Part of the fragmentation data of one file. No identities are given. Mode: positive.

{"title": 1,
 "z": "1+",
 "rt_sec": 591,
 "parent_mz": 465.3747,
 "peak_list": [[133.087,175],[133.089,424],[142.002,193],[163.080,129],[175.150,126],[195.124,298],[195.133,121],[229.034,298],[239.150,201],[239.155,303],[283.179,999],[283.181,443],[365.148,199],[385.118,153],[403.171,91],[408.172,118],[424.109,185],[449.326,172]]}

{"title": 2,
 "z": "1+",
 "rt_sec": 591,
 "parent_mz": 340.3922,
 "peak_list": [[340.098,12],[340.247,13],[340.393,575],[340.395,999],[340.398,852],[340.401,371]]}

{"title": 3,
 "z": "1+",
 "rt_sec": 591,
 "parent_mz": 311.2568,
 "peak_list": [[97.065,122],[111.119,117],[114.092,213],[169.102,115],[277.295,97],[311.256,999],[311.259,392]]}

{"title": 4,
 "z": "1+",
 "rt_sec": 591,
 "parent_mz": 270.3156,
 "peak_list": [[186.222,32],[186.224,56],[187.230,11],[226.257,13],[270.317,566],[270.319,999]]}

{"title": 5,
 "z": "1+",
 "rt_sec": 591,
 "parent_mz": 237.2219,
 "peak_list": [[95.087,155],[96.068,131],[96.080,133],[97.066,373],[97.068,116],[105.070,133],[107.087,158],[121.101,172],[124.091,172],[125.096,66],[167.147,106],[237.221,425],[237.223,383],[237.226,999]]}

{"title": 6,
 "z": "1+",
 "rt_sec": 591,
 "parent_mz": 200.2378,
 "peak_list": [[116.144,79],[130.163,9],[200.238,193],[200.241,999]]}

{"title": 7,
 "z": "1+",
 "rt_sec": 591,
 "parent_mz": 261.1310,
 "peak_list": [[180.139,156],[229.070,158],[261.133,999]]}

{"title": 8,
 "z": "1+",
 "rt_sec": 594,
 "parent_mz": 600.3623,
 "peak_list": [[105.070,928],[105.072,999],[105.074,456],[106.074,279],[106.075,322],[133.087,543],[147.084,319],[227.127,295],[255.207,362],[375.221,472],[375.224,346],[385.176,307],[415.261,295],[433.109,283],[479.277,417],[480.281,307],[502.215,307],[583.453,268]]}

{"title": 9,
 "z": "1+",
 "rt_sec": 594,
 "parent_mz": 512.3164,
 "peak_list": [[102.127,110],[105.069,274],[105.070,999],[105.072,732],[105.074,317],[105.077,150],[106.074,108],[117.074,115],[177.115,125],[183.101,340],[183.108,158],[202.866,109],[287.160,104],[288.168,112],[327.202,157],[327.205,110],[371.240,126],[382.180,117]]}

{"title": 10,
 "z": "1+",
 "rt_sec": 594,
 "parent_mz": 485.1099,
 "peak_list": [[123.117,283],[232.920,81],[384.240,342],[389.843,179],[485.110,999],[485.113,927],[485.117,501]]}

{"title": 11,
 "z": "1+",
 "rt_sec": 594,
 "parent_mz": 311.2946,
 "peak_list": [[95.085,403],[95.087,766],[109.100,476],[109.103,999],[109.106,443],[110.110,373],[121.104,356],[123.116,762],[123.117,266],[137.135,273],[151.152,556],[155.084,270],[165.169,253],[191.182,373],[247.171,276],[268.224,283],[271.206,296],[277.217,253]]}

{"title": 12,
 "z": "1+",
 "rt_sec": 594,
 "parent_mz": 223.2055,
 "peak_list": [[95.048,159],[105.048,172],[105.072,128],[107.084,75],[111.023,50],[111.081,151],[111.083,220],[125.098,239],[125.100,165],[153.130,94],[154.135,142],[181.161,203],[223.205,400],[223.208,999]]}

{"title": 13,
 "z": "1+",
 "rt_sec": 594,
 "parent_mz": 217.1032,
 "peak_list": [[98.997,521],[113.134,282],[123.117,582],[133.932,313],[133.934,261],[141.004,295],[199.209,43],[217.105,513],[217.107,999]]}

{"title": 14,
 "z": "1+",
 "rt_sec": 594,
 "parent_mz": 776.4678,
 "peak_list": [[101.061,116],[102.066,236],[103.076,110],[105.070,657],[105.072,999],[105.074,225],[106.075,407],[131.071,121],[133.087,444],[133.089,149],[133.091,201],[168.107,163],[171.120,118],[436.031,136],[776.461,401],[776.466,147],[776.470,396],[776.475,536]]}

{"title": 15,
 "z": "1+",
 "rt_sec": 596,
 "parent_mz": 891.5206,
 "peak_list": [[105.069,629],[105.070,999],[105.072,179],[105.074,216],[117.091,296],[133.089,241],[133.092,252],[135.105,249],[177.117,271],[197.120,223],[387.764,285],[398.224,161],[607.000,256],[743.438,223],[796.537,216],[889.459,190],[891.519,143],[891.529,278]]}

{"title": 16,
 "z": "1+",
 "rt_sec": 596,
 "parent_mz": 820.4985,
 "peak_list": [[105.069,190],[105.070,467],[105.072,999],[105.074,320],[106.077,104],[121.068,157],[131.087,111],[133.087,262],[133.089,552],[133.091,112],[133.094,120],[177.115,235],[177.117,120],[659.752,123],[820.495,152],[820.499,416],[820.504,320],[820.509,582]]}

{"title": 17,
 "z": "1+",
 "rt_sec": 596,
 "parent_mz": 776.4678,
 "peak_list": [[105.070,467],[105.072,999],[105.074,399],[131.087,170],[133.087,143],[133.091,258],[134.090,184],[147.103,150],[334.893,190],[443.264,177],[457.794,150],[562.374,152],[655.388,159],[759.457,149],[774.494,168],[776.470,356],[776.475,453],[776.479,473]]}

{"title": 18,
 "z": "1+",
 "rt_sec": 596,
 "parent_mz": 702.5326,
 "peak_list": [[131.073,203],[133.087,712],[133.092,553],[133.105,221],[134.090,173],[135.120,173],[181.016,273],[215.132,358],[503.300,236],[503.307,166],[503.314,210],[621.034,273],[665.435,192],[685.464,203],[702.524,258],[702.532,177],[702.536,999],[702.540,199]]}

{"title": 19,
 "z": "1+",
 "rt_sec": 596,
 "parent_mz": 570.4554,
 "peak_list": [[133.085,165],[133.089,115],[371.225,182],[371.228,149],[371.231,512],[371.234,139],[372.236,103],[464.421,100],[553.431,313],[553.435,505],[553.438,171],[554.431,125],[554.435,114],[554.532,107],[555.436,127],[570.456,999],[570.460,639],[570.464,391]]}

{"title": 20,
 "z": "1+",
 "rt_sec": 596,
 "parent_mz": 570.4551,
 "peak_list": [[103.039,232],[105.072,253],[117.071,139],[129.056,236],[135.104,128],[283.176,166],[371.219,139],[371.231,999],[371.234,448],[371.240,139],[476.058,155],[516.240,130],[553.442,162],[554.435,141],[570.449,244],[570.452,387],[570.456,643],[570.460,419]]}

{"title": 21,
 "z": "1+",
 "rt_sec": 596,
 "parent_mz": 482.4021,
 "peak_list": [[97.068,150],[99.117,284],[122.956,164],[133.085,148],[133.089,169],[133.091,304],[151.115,127],[177.115,130],[283.173,434],[283.176,999],[283.179,345],[283.181,808],[284.179,134],[284.182,179],[327.253,129],[369.094,132],[465.382,407],[482.402,154]]}

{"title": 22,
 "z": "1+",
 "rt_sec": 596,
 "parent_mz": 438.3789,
 "peak_list": [[97.970,147],[113.979,145],[118.943,227],[131.089,175],[133.089,219],[177.115,173],[177.117,261],[239.143,152],[239.147,320],[239.150,385],[239.152,661],[239.155,999],[239.160,147],[240.168,160],[347.299,147],[393.323,152],[397.187,199],[419.348,170]]}

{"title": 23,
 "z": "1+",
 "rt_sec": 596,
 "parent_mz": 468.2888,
 "peak_list": [[105.072,999],[106.074,102],[106.075,90],[146.106,89],[170.994,86],[311.184,62],[373.216,95],[468.291,83]]}

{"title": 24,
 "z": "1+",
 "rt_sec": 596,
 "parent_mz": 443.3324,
 "peak_list": [[95.087,75],[136.127,66],[142.091,63],[145.086,59],[151.100,52],[161.100,55],[192.186,67],[227.135,76],[245.197,65],[271.151,74],[315.189,56],[406.379,59],[408.287,51],[427.320,56],[428.212,75],[443.330,370],[443.334,313],[443.337,999]]}

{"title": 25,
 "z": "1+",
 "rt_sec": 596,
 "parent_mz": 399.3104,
 "peak_list": [[96.080,149],[103.092,86],[120.040,135],[121.064,66],[121.066,117],[188.962,155],[215.114,175],[271.154,143],[316.163,76],[321.266,115],[357.199,141],[382.418,26],[399.306,288],[399.310,999],[399.313,971],[399.316,436]]}

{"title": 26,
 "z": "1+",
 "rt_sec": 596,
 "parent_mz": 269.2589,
 "peak_list": [[100.114,95],[102.130,123],[107.089,80],[186.224,999],[187.226,105],[229.221,84]]}

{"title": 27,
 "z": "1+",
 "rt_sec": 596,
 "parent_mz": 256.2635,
 "peak_list": [[102.093,20],[102.097,11],[116.105,15],[116.106,24],[214.218,23],[238.259,9],[256.264,232],[256.266,999]]}

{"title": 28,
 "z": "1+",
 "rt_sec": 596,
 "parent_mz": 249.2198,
 "peak_list": [[97.065,581],[106.075,658],[107.049,496],[111.084,379],[119.087,596],[121.101,472],[121.104,449],[122.073,310],[125.100,488],[149.132,650],[153.126,496],[162.131,620],[193.158,999],[231.213,294],[249.222,526]]}

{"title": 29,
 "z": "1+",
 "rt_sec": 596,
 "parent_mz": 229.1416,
 "peak_list": [[95.051,296],[104.051,290],[114.921,408],[116.064,372],[126.052,138],[128.067,382],[132.932,408],[148.111,479],[152.043,270],[154.980,285],[171.952,250],[186.925,224],[188.970,122],[194.914,321],[229.142,999],[229.144,290]]}

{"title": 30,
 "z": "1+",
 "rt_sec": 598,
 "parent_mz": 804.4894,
 "peak_list": [[105.070,672],[105.072,999],[105.074,437],[105.077,278],[113.025,351],[117.094,328],[130.098,506],[131.075,433],[133.085,291],[133.087,503],[147.084,364],[168.107,328],[329.234,311],[804.477,284],[804.482,324],[804.491,413],[804.495,778],[804.500,476]]}

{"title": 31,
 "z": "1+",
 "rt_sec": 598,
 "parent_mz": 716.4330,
 "peak_list": [[105.070,487],[105.074,358],[123.093,252],[129.092,342],[133.087,999],[133.089,338],[147.082,407],[175.114,246],[221.140,429],[258.187,252],[286.689,232],[287.945,297],[300.865,259],[389.256,259],[565.365,237],[714.710,290],[716.435,389],[716.439,320]]}

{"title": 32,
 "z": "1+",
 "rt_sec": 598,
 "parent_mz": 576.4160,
 "peak_list": [[101.060,190],[101.061,185],[109.108,153],[111.046,151],[121.071,193],[133.089,235],[261.136,188],[331.135,159],[343.221,193],[413.286,317],[413.296,510],[414.299,222],[509.277,222],[544.150,177],[559.365,259],[559.384,264],[576.412,486],[576.416,999]]}

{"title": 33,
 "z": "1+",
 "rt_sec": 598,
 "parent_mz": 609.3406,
 "peak_list": [[133.085,76],[167.000,73],[293.201,100],[344.240,108],[377.256,69],[471.308,113],[567.053,66],[591.292,94],[609.335,363],[609.339,175],[609.342,999],[609.346,314]]}

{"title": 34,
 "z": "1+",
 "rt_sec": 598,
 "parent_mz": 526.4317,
 "peak_list": [[111.043,99],[130.161,164],[211.098,126],[323.255,99],[327.202,264],[327.205,279],[439.323,109],[509.405,176],[509.409,999],[509.412,241],[509.416,142],[510.415,285],[511.412,121],[518.465,110],[526.426,155],[526.430,283],[526.433,719],[526.437,205]]}

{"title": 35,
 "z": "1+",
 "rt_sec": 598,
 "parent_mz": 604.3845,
 "peak_list": [[121.066,274],[122.068,98],[161.062,135],[163.078,553],[177.129,999],[197.129,162],[207.103,221],[219.140,111],[219.144,174],[263.168,862],[264.168,94],[315.719,164],[327.208,110],[475.238,255],[476.237,162],[531.307,133],[604.383,621],[604.391,830]]}

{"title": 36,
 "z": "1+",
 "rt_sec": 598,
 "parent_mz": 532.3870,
 "peak_list": [[119.088,310],[133.087,382],[149.134,318],[185.154,279],[203.052,247],[371.167,163],[385.266,227],[393.176,279],[396.249,263],[403.229,251],[403.232,350],[413.251,207],[467.118,175],[491.094,239],[515.357,207],[515.361,267],[532.385,394],[532.389,999]]}

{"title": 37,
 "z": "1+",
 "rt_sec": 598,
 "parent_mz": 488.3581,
 "peak_list": [[107.051,666],[160.079,903],[161.096,508],[175.114,473],[209.118,894],[237.133,412],[259.087,517],[259.214,289],[321.246,377],[328.985,324],[337.205,500],[445.296,377],[450.090,324],[467.132,394],[471.329,377],[471.332,999],[472.338,885],[488.359,464]]}

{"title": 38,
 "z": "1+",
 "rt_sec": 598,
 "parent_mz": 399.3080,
 "peak_list": [[98.985,178],[101.098,99],[107.071,132],[114.091,151],[121.975,101],[123.962,159],[152.068,93],[181.103,157],[191.134,124],[303.287,143],[303.293,445],[357.187,143],[363.285,103],[363.291,21],[399.303,327],[399.306,587],[399.310,999],[399.313,472]]}

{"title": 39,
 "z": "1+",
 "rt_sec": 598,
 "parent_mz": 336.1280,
 "peak_list": [[100.022,350],[100.023,339],[100.077,128],[104.049,120],[105.044,94],[127.034,128],[127.036,129],[129.031,106],[151.096,86],[195.093,84],[230.073,167],[230.076,196],[230.078,999],[231.079,97]]}

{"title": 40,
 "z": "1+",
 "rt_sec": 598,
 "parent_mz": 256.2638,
 "peak_list": [[102.093,31],[256.261,162],[256.264,622],[256.266,999]]}

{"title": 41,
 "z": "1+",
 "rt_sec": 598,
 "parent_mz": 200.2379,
 "peak_list": [[116.144,144],[116.146,118],[117.146,17],[200.238,940],[200.241,999]]}

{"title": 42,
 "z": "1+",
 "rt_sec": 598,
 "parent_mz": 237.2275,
 "peak_list": [[95.084,903],[97.104,657],[109.103,903],[117.062,890],[123.086,876],[123.119,780],[219.210,137],[219.217,999],[237.226,944]]}

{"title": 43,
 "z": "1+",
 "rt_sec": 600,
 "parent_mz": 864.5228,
 "peak_list": [[101.061,229],[105.070,292],[105.072,999],[105.074,222],[105.075,305],[106.074,312],[106.075,334],[133.089,358],[189.164,216],[193.127,196],[253.162,181],[582.076,209],[743.425,209],[864.511,340],[864.521,517],[864.525,262],[864.530,689],[864.534,183]]}

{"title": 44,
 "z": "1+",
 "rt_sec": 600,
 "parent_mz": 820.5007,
 "peak_list": [[102.069,367],[105.069,320],[105.070,999],[105.072,563],[106.075,359],[109.076,534],[115.079,346],[121.073,312],[133.087,785],[133.089,747],[134.092,312],[177.113,376],[419.206,337],[529.341,324],[543.336,333],[820.499,534],[820.504,662],[820.509,491]]}

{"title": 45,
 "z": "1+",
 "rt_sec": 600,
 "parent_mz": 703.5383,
 "peak_list": [[118.123,359],[131.073,230],[133.089,395],[133.091,254],[447.172,197],[489.264,359],[503.303,262],[503.307,201],[503.310,205],[520.255,218],[530.247,262],[625.429,342],[656.136,262],[686.519,354],[701.494,250],[703.538,999],[703.542,838],[703.546,487]]}

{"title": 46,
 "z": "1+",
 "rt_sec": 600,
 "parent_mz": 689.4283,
 "peak_list": [[102.069,371],[105.070,999],[105.072,314],[133.085,274],[344.888,495],[527.206,230],[567.328,300],[628.955,318],[671.400,137],[671.424,287],[672.407,97],[673.407,44]]}

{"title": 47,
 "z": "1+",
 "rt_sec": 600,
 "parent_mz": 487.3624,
 "peak_list": [[95.087,126],[118.080,200],[135.118,181],[137.135,122],[153.160,154],[191.182,168],[365.154,193],[385.183,119],[388.181,138],[408.248,198],[433.372,119],[451.335,135],[469.136,119],[471.339,239],[487.358,184],[487.361,604],[487.365,241],[487.368,999]]}

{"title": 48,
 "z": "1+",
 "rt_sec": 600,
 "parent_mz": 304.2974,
 "peak_list": [[108.077,144],[212.238,120],[212.240,116],[212.242,125],[261.187,219],[304.301,999]]}

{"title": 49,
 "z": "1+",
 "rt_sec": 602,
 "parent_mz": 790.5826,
 "peak_list": [[133.085,318],[133.087,560],[143.134,547],[153.097,382],[247.133,483],[589.350,305],[616.066,305],[692.470,420],[692.474,299],[700.209,617],[708.492,204],[710.302,293],[747.118,324],[773.549,197],[790.581,229],[790.585,731],[790.589,999],[790.594,547]]}

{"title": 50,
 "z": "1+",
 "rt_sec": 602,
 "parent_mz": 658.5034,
 "peak_list": [[107.072,126],[119.088,141],[133.083,166],[133.089,109],[133.091,126],[171.103,208],[245.142,116],[357.250,142],[459.283,178],[459.286,116],[459.289,214],[461.293,159],[485.350,189],[619.027,135],[639.461,121],[658.503,199],[658.507,999],[658.511,616]]}

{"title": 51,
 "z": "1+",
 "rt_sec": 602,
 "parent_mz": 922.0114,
 "peak_list": [[123.943,160],[571.378,145],[588.065,248],[724.762,36],[771.493,160],[780.385,91],[792.417,285],[806.375,139],[806.388,79],[813.350,170],[833.670,124],[848.335,73],[848.381,124],[922.002,375],[922.011,999],[922.016,442],[922.021,400]]}

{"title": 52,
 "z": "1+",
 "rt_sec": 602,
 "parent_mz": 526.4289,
 "peak_list": [[113.097,150],[133.089,124],[149.132,160],[184.889,156],[327.205,999],[327.208,593],[327.210,205],[328.209,119],[363.197,119],[421.194,209],[421.201,139],[421.207,111],[445.166,117],[474.191,139],[492.233,117],[526.430,218],[526.433,525],[526.437,320]]}

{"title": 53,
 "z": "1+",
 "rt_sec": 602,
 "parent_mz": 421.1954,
 "peak_list": [[101.058,269],[107.087,225],[126.056,260],[137.063,260],[195.124,392],[239.147,279],[246.160,431],[315.304,397],[325.270,162],[325.272,999],[325.275,431],[325.281,137],[326.273,450],[326.279,333],[341.244,215],[345.288,186],[356.306,407],[410.486,176]]}

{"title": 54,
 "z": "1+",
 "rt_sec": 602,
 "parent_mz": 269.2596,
 "peak_list": [[100.114,69],[100.115,126],[102.128,529],[102.132,163],[105.046,140],[111.083,155],[131.017,128],[140.110,195],[184.211,212],[186.222,578],[186.224,999],[186.226,525],[186.228,261],[186.921,55],[227.261,88],[269.260,140],[269.263,88]]}

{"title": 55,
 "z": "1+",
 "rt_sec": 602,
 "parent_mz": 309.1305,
 "peak_list": [[107.051,491],[123.081,280],[135.004,555],[136.077,321],[138.983,468],[140.996,391],[142.079,275],[166.097,403],[174.112,58],[191.107,175],[195.102,58],[210.082,280],[255.129,456],[265.184,315],[309.130,999],[309.133,865]]}

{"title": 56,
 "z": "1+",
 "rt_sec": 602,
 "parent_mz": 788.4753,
 "peak_list": [[101.061,510],[103.076,375],[105.074,578],[119.050,411],[121.066,448],[121.068,999],[124.082,473],[133.087,411],[133.089,744],[209.123,385],[309.191,411],[552.621,812],[573.711,541],[695.455,421],[750.508,370],[786.737,510],[788.471,406],[788.476,692]]}

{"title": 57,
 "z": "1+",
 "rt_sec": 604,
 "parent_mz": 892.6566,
 "peak_list": [[117.094,155],[131.073,94],[131.075,69],[133.085,233],[133.087,999],[133.089,878],[133.091,390],[134.093,83],[135.091,79],[177.115,189],[177.117,132],[221.142,80],[679.424,73],[892.647,146],[892.652,178],[892.657,263],[892.662,181],[892.666,434]]}

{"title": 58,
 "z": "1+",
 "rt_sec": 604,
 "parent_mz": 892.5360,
 "peak_list": [[101.061,243],[105.036,285],[105.070,992],[105.072,703],[105.077,239],[133.087,654],[133.089,622],[134.092,492],[145.126,271],[177.115,299],[226.131,334],[226.133,285],[771.454,250],[787.451,285],[892.525,327],[892.534,250],[892.539,426],[892.548,999]]}

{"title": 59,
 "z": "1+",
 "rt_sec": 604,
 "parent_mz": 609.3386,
 "peak_list": [[131.091,98],[367.232,40],[478.253,64],[532.006,24],[573.309,51],[609.342,999],[609.346,263]]}

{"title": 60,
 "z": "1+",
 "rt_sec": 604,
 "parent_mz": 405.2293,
 "peak_list": [[103.076,52],[111.011,52],[113.099,42],[119.078,42],[185.083,48],[204.114,44],[325.270,156],[325.272,845],[325.275,999],[325.278,368],[326.273,126],[326.276,40],[326.279,274],[327.282,55]]}

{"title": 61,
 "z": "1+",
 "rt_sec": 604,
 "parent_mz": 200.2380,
 "peak_list": [[116.146,50],[116.158,19],[117.147,15],[200.241,999]]}

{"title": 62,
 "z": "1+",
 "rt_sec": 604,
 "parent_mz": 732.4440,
 "peak_list": [[102.069,183],[103.039,179],[105.070,747],[105.072,999],[105.074,274],[115.077,172],[124.082,174],[124.084,167],[133.087,279],[133.091,179],[166.095,200],[168.109,194],[413.020,232],[425.284,218],[732.436,171],[732.440,245],[732.444,179],[732.448,516]]}

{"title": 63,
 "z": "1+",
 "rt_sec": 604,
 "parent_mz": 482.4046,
 "peak_list": [[99.115,441],[133.089,274],[136.924,246],[195.124,228],[221.142,246],[239.152,283],[283.171,302],[283.173,270],[283.176,892],[283.179,999],[445.296,404],[464.152,432],[465.140,218],[465.378,595],[465.382,353],[465.392,209],[482.402,367],[482.409,325]]}

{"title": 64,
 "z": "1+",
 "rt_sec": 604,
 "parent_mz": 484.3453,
 "peak_list": [[141.062,733],[149.098,444],[199.126,677],[199.129,466],[229.901,638],[359.026,466],[377.726,555],[384.739,477],[393.213,511],[393.251,483],[393.254,527],[393.257,461],[395.221,877],[412.272,433],[482.809,649],[482.816,488],[482.819,500],[482.826,999]]}

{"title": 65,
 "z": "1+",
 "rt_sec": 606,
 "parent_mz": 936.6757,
 "peak_list": [[105.070,544],[105.072,999],[105.074,194],[117.093,210],[121.066,280],[133.085,303],[133.087,742],[133.089,847],[177.115,299],[178.123,218],[225.129,268],[226.131,249],[462.346,264],[797.291,268],[899.421,257],[934.636,206],[936.671,171],[936.675,113]]}

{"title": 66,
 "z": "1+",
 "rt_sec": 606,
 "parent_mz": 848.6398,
 "peak_list": [[103.039,57],[131.069,117],[133.087,801],[133.089,731],[133.091,277],[134.092,109],[134.093,65],[177.113,58],[177.115,236],[635.384,54],[635.388,59],[636.388,65],[848.629,384],[848.634,999],[848.638,467],[848.643,243],[848.648,160],[848.652,131]]}

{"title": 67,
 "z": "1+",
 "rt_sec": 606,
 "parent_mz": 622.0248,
 "peak_list": [[125.994,150],[400.732,46],[404.747,201],[418.727,107],[428.513,17],[433.829,76],[456.321,42],[458.677,63],[529.716,17],[545.884,95],[557.606,66],[588.813,113],[613.680,107],[622.023,254],[622.027,424],[622.031,999]]}

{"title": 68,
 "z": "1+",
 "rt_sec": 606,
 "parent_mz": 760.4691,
 "peak_list": [[105.067,162],[105.070,999],[105.072,548],[121.064,161],[133.087,416],[133.089,446],[133.091,188],[134.090,165],[310.187,143],[365.994,188],[421.269,146],[569.381,158],[577.885,199],[743.447,159],[760.463,380],[760.468,651],[760.472,437],[760.476,158]]}

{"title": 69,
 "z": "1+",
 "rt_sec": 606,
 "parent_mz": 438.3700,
 "peak_list": [[95.050,282],[177.117,199],[227.201,214],[230.028,188],[239.150,286],[239.152,999],[239.155,608],[240.155,431],[240.158,250],[278.114,261],[290.173,344],[379.183,174],[421.353,239],[421.357,348],[422.100,282],[423.351,300]]}

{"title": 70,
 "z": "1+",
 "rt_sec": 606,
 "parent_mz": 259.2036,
 "peak_list": [[240.273,999],[242.251,171]]}

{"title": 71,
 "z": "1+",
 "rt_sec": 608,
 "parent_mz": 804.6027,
 "peak_list": [[117.091,46],[117.098,42],[131.071,76],[133.085,122],[133.087,488],[133.089,384],[133.091,122],[134.090,49],[134.092,51],[177.119,48],[327.202,47],[591.350,45],[591.365,40],[591.369,51],[804.599,238],[804.603,999],[804.607,920],[804.612,265]]}

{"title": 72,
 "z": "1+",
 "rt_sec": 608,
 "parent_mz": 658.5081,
 "peak_list": [[100.083,197],[133.087,245],[133.089,493],[133.091,203],[135.118,197],[177.115,236],[199.095,224],[221.135,254],[419.325,215],[453.325,194],[459.279,236],[459.289,191],[579.387,221],[579.463,212],[658.498,294],[658.507,424],[658.511,999],[658.515,270]]}

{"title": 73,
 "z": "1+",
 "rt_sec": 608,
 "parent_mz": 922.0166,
 "peak_list": [[365.088,95],[532.695,124],[635.503,86],[646.458,23],[706.462,105],[708.442,147],[714.461,53],[768.573,72],[785.377,139],[842.343,90],[845.364,114],[878.404,88],[902.215,50],[922.006,999],[922.011,894],[922.016,320],[922.021,770],[922.026,309]]}

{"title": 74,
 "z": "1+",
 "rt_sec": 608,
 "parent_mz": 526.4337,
 "peak_list": [[98.974,140],[129.148,165],[133.089,435],[133.092,155],[221.140,159],[327.202,999],[327.205,938],[327.208,439],[327.210,197],[328.212,187],[363.197,132],[371.203,150],[455.106,167],[509.412,138],[526.430,330],[526.433,427],[526.437,751],[526.440,147]]}

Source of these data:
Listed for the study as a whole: Penicillium atramentosum, Vibrio cholerae O1 biovar El Tor
Acquired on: timsTOF fleX
Study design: Raw timsTOF fleX data were converted to open formats (mzML, imzML) with the TIMSCONVERT workflow to preserve ion mobility data. Samples include extracts from Penicillium atramentosum and Vibrio cholerae, alongside a methanol solvent control.
Preparation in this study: LC-TIMS-MS/MS and MALDI-TIMS-qTOF imaging on a timsTOF fleX; samples at 1 mg/mL in methanol.
Method: timsTOF fleX
Project: TIMSCONVERT Raw Data LC-TIMS-MS/MS MALDI-TIMS-qTOF-DD MAALDI-TIMS-qTOF-IMS
MassIVE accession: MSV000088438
